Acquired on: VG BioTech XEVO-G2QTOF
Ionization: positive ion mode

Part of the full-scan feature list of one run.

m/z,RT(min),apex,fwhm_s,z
169.976,3.27,4.4e2,2,-
458.050,3.27,6.4e2,1,-
450.193,3.27,6.3e2,1,-
744.229,3.27,4.0e2,1,-
579.172,3.28,9.9e2,2,-
598.170,3.28,6.4e2,1,-
579.164,3.28,8.4e2,1,-
1138.275,3.28,6.5e2,1,-
411.118,3.28,6.2e2,2,1
410.107,3.28,5.9e2,2,-
1481.422,3.29,7.4e2,1,1
516.179,3.29,1.1e3,2,-
888.277,3.29,1.0e3,1,-
295.087,3.29,5.0e2,1,-
436.121,3.29,4.0e2,1,-
794.128,3.30,5.2e2,1,-
208.070,3.30,4.0e2,1,-
1481.435,3.30,4.5e2,2,-
1138.297,3.31,4.2e2,1,-
887.298,3.31,5.2e2,1,-
579.163,3.31,5.2e2,2,-
597.178,3.32,1.1e3,1,-
128.949,3.32,4.8e2,1,-
1137.305,3.32,4.4e2,1,-
169.977,3.33,5.0e2,2,-
287.058,3.33,5.8e2,1,1
161.062,3.33,1.1e3,1,-
743.244,3.33,4.3e2,1,-
311.131,3.34,4.3e2,1,-
742.242,3.34,1.0e3,1,-
369.116,3.34,8.2e2,3,-
163.074,3.34,8.0e2,2,-
596.163,3.34,8.8e2,0,-
177.055,3.34,5.6e2,4,-
521.200,3.35,4.6e2,2,-
293.117,3.35,9.6e2,2,-
209.076,3.36,4.6e2,1,-
169.978,3.36,4.5e2,2,-
179.069,3.36,5.5e2,1,-
303.130,3.37,4.2e2,2,-
425.079,3.37,7.3e2,3,1
386.121,3.37,5.6e2,2,-
154.992,3.37,5.0e2,1,-
441.045,3.38,7.4e2,3,-
440.040,3.38,8.4e2,1,-
409.109,3.38,4.7e2,1,-
131.049,3.38,5.0e2,3,-
182.984,3.38,4.7e2,4,-
311.127,3.39,4.7e2,1,-
610.204,3.39,4.3e2,1,-
128.951,3.39,4.1e2,4,-
425.085,3.39,6.9e2,2,-
596.175,3.39,5.6e2,1,-
182.081,3.39,4.4e2,2,-
308.112,3.40,6.3e2,3,-
226.076,3.40,5.2e2,1,-
610.214,3.40,4.8e2,1,1
1258.386,3.41,6.2e2,1,-
130.967,3.41,5.0e2,1,-
169.977,3.41,5.0e2,2,-
179.070,3.42,1.1e3,1,-
175.148,3.43,4.7e2,2,-
207.138,3.43,9.8e2,4,-
186.956,3.43,7.0e2,8,-
189.126,3.44,4.6e2,2,1
1259.357,3.44,1.0e3,2,-
186.959,3.44,6.7e2,2,-
209.151,3.45,8.0e2,1,-
175.113,3.45,5.3e2,2,-
325.108,3.45,5.0e2,1,1
160.076,3.45,5.8e2,1,-
182.064,3.45,1.0e3,1,-
741.231,3.45,4.5e2,1,-
166.058,3.46,7.0e2,1,-
243.083,3.46,5.3e2,1,-
450.200,3.46,7.6e2,1,1
119.054,3.46,3.9e2,1,-
303.052,3.46,6.3e2,1,-
208.067,3.46,4.7e2,1,-
169.977,3.46,4.1e2,2,-
862.182,3.46,3.9e2,1,-
211.058,3.46,4.2e2,1,-
325.106,3.46,3.9e2,1,-
1258.349,3.46,1.1e3,2,-
209.155,3.46,9.1e2,3,-
175.037,3.46,6.6e2,1,-
459.057,3.47,7.0e2,2,-
160.072,3.47,5.1e2,1,-
405.143,3.47,4.0e2,1,-
458.051,3.47,9.2e2,3,-
243.087,3.47,5.3e2,1,-
303.048,3.47,9.4e2,2,-
427.121,3.47,1.2e3,3,-
119.050,3.47,8.3e2,3,-
193.049,3.47,6.9e2,3,-
863.194,3.47,6.0e2,2,1
123.045,3.47,4.9e2,2,-
323.126,3.47,4.5e2,1,-
95.049,3.47,7.0e2,2,-
325.112,3.47,3.9e2,1,-
148.048,3.48,8.3e2,3,-
405.132,3.48,4.2e2,1,-
211.063,3.48,4.5e2,1,-
613.176,3.48,5.1e2,1,-
741.214,3.48,4.0e2,1,-
342.145,3.48,3.9e2,1,-
427.116,3.48,8.9e2,1,-
175.074,3.48,5.7e2,2,-
422.166,3.48,8.5e2,2,-
175.040,3.49,5.7e2,2,-
235.096,3.49,4.4e2,2,-
186.956,3.49,6.2e2,3,-
224.066,3.50,5.3e2,1,-
1359.349,3.50,4.2e2,1,-
323.127,3.50,4.5e2,1,-
208.069,3.50,9.0e2,3,-
397.168,3.50,5.4e2,1,-
193.045,3.50,4.1e2,2,-
341.134,3.50,4.1e2,1,-
1258.349,3.51,4.3e2,1,-
397.165,3.51,6.3e2,2,-
219.062,3.51,5.4e2,1,-
169.976,3.51,4.4e2,2,-
355.116,3.52,8.1e2,2,-
177.055,3.52,6.0e2,3,-
325.106,3.52,5.1e2,1,-
400.131,3.52,4.0e2,1,-
196.094,3.53,4.1e2,1,-
238.072,3.53,9.0e2,2,-
177.078,3.54,4.2e2,2,-
328.141,3.54,4.1e2,2,-
400.124,3.54,4.1e2,1,-
149.096,3.54,6.4e2,2,-
323.127,3.54,3.8e2,3,-
225.148,3.54,4.8e2,2,-
161.133,3.54,5.2e2,1,-
1341.348,3.55,4.3e2,1,-
311.127,3.55,6.7e2,2,-
503.194,3.55,5.1e2,1,-
1360.329,3.55,4.7e2,1,-
189.128,3.55,7.1e2,3,-
227.162,3.55,4.8e2,1,-
1342.366,3.56,7.6e2,1,-
169.978,3.56,6.2e2,2,-
135.116,3.56,6.0e2,2,-
1342.337,3.56,1.0e3,1,-
163.110,3.56,4.1e2,1,-
191.143,3.56,9.5e2,2,-
1341.325,3.56,6.5e2,1,-
341.139,3.56,4.8e2,2,-
425.153,3.56,4.1e2,1,-
1181.284,3.56,7.6e2,1,1
303.049,3.56,9.8e2,2,1
1359.347,3.56,5.6e2,2,1
757.227,3.56,5.0e2,1,-
1182.313,3.57,6.3e2,1,-
215.075,3.57,5.9e2,3,-
154.994,3.57,3.9e2,1,-
215.070,3.57,3.9e2,1,-
617.607,3.58,4.8e2,1,-
181.085,3.58,4.6e2,1,-
493.157,3.58,3.9e2,2,-
1347.354,3.58,8.0e2,2,1
268.083,3.58,4.5e2,2,-
321.095,3.58,4.7e2,3,-
1375.370,3.58,4.3e2,1,1
1342.354,3.58,7.8e2,2,-
182.990,3.58,4.0e2,1,-
130.967,3.59,6.3e2,0,-
1360.347,3.59,4.1e2,1,-
1375.338,3.59,8.5e2,1,-
1373.338,3.59,6.6e2,1,-
303.055,3.59,5.4e2,1,-
147.044,3.59,4.5e2,3,-
1182.322,3.59,3.9e2,1,-
1376.345,3.60,5.6e2,3,-
1373.362,3.60,8.2e2,1,1
321.099,3.60,5.0e2,3,-
1374.340,3.61,6.7e2,1,-
128.050,3.61,4.2e2,1,-
130.967,3.61,4.9e2,2,-
161.082,3.62,8.8e2,1,-
1181.309,3.62,5.1e2,1,-
237.186,3.62,4.7e2,1,-
1374.369,3.62,6.2e2,1,-
1373.336,3.62,6.7e2,1,-
433.109,3.62,4.4e2,0,-
208.068,3.62,4.4e2,4,-
237.189,3.63,9.1e2,2,1
339.112,3.63,7.0e2,1,-
182.984,3.63,4.3e2,1,-
211.133,3.64,6.3e2,3,1
186.961,3.64,5.4e2,1,-
182.987,3.64,3.9e2,0,-
1345.370,3.64,1.0e3,2,-
354.120,3.64,9.0e2,3,-
237.186,3.64,7.6e2,2,-
608.166,3.64,6.1e2,3,-
355.122,3.65,4.4e2,3,-
326.063,3.67,7.5e2,2,-
